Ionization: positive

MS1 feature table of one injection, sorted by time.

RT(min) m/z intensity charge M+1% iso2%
11.85 523.286 3.1e1 - - -
11.86 140.997 2.4e1 - - -
11.86 144.988 1.2e1 - - -
11.86 163.991 8.1e0 - - -
11.86 110.523 7.1e0 - - -
11.86 184.989 3.6e1 - - -
11.86 572.435 3.0e1 - - -
11.87 139.992 4.4e1 - - -
11.87 110.020 4.1e1 - - -
11.87 542.426 2.3e1 - - -
11.87 459.338 1.6e1 - - -
11.87 145.953 1.4e1 - - -
11.87 101.508 9.1e0 - - -
11.87 486.162 8.1e0 - - -
11.87 242.891 6.1e0 - - -
11.88 115.967 2.9e1 - - -
11.88 433.230 2.7e1 - - -
11.88 469.127 9.1e0 - - -
11.89 100.012 1.6e1 - - -
11.90 153.957 6.1e0 - - -
11.90 167.993 5.1e0 - - -
11.91 529.435 2.8e1 - - -
11.91 491.137 6.1e0 - - -
11.91 114.974 8.5e0 - - -
11.91 529.250 6.1e0 - - -
11.92 291.255 4.9e1 - - -
11.92 485.397 3.4e1 - - -
11.92 143.960 3.3e1 - - -
11.92 111.524 2.6e1 - - -
11.92 245.891 8.1e0 - - -
11.92 547.375 7.8e0 - - -
11.93 411.358 1.9e1 - - -
11.93 142.997 9.7e0 - - -
11.93 125.971 9.1e0 - - -
11.93 368.307 6.1e0 - - -
11.94 467.367 3.6e1 - - -
11.94 182.973 3.5e1 - - -
11.94 352.316 3.3e1 - - -
11.94 140.957 1.5e1 - - -
11.94 101.006 6.9e0 - - -
11.94 308.291 5.1e0 - - -
11.95 358.275 3.3e1 - - -
11.95 241.888 2.8e1 - - -
11.95 165.988 1.8e1 - - -
11.95 261.225 1.4e1 - - -
11.95 520.330 1.1e1 - - -
11.96 112.516 1.9e1 - - -
11.96 195.997 6.1e0 - - -
11.97 561.194 6.1e0 - - -
11.97 353.303 5.1e0 - - -
11.98 359.266 7.1e0 - - -
11.99 498.398 4.8e1 - - -
11.99 533.374 2.3e1 - - -
11.99 367.332 2.2e1 - - -
11.99 158.008 1.2e1 - - -
11.99 481.382 1.0e1 - - -
12.00 313.241 4.7e1 1 18 -
12.00 485.386 2.8e1 - - -
12.00 142.992 1.3e1 - - -
12.00 503.365 1.0e1 - - -
12.00 581.302 6.1e0 - - -
12.01 327.250 1.4e1 - - -
12.01 142.970 8.2e0 - - -
12.02 597.319 2.8e1 - - -
12.02 397.342 2.2e1 - - -
12.02 258.891 1.0e1 - - -
12.02 163.989 6.1e0 - - -
12.02 528.423 3.8e1 - - -
12.02 572.437 2.8e1 - - -
12.02 511.395 1.5e1 - - -
12.02 169.981 1.1e1 - - -
12.02 167.988 5.1e0 - - -
12.03 143.965 3.7e1 - - -
12.03 352.304 1.9e1 - - -
12.04 468.396 3.3e1 - - -
12.04 577.408 1.2e1 - - -
12.05 336.285 4.8e1 - - -
12.05 503.352 1.7e1 - - -
12.05 412.340 5.1e0 - - -
12.06 243.890 2.3e1 - - -
12.07 241.882 2.5e1 - - -
12.07 425.364 1.5e1 - - -
12.08 393.321 2.5e1 - - -
12.08 102.095 6.1e0 - - -
12.08 110.019 3.8e1 - - -
12.08 468.390 3.1e1 - - -
12.08 282.918 9.1e0 - - -
12.09 415.308 4.6e1 - - -
12.09 352.313 2.1e1 - - -
12.09 529.416 1.6e1 - - -
12.09 144.985 1.0e1 - - -
12.09 146.982 6.1e0 - - -
12.10 371.286 4.1e1 - - -
12.11 101.010 8.1e0 - - -
12.12 101.071 1.4e1 - - -
12.13 489.350 3.6e1 - - -
12.13 165.988 1.8e1 - - -
12.13 350.307 1.5e1 - - -
12.13 437.348 1.1e1 - - -
12.13 297.144 1.0e1 - - -
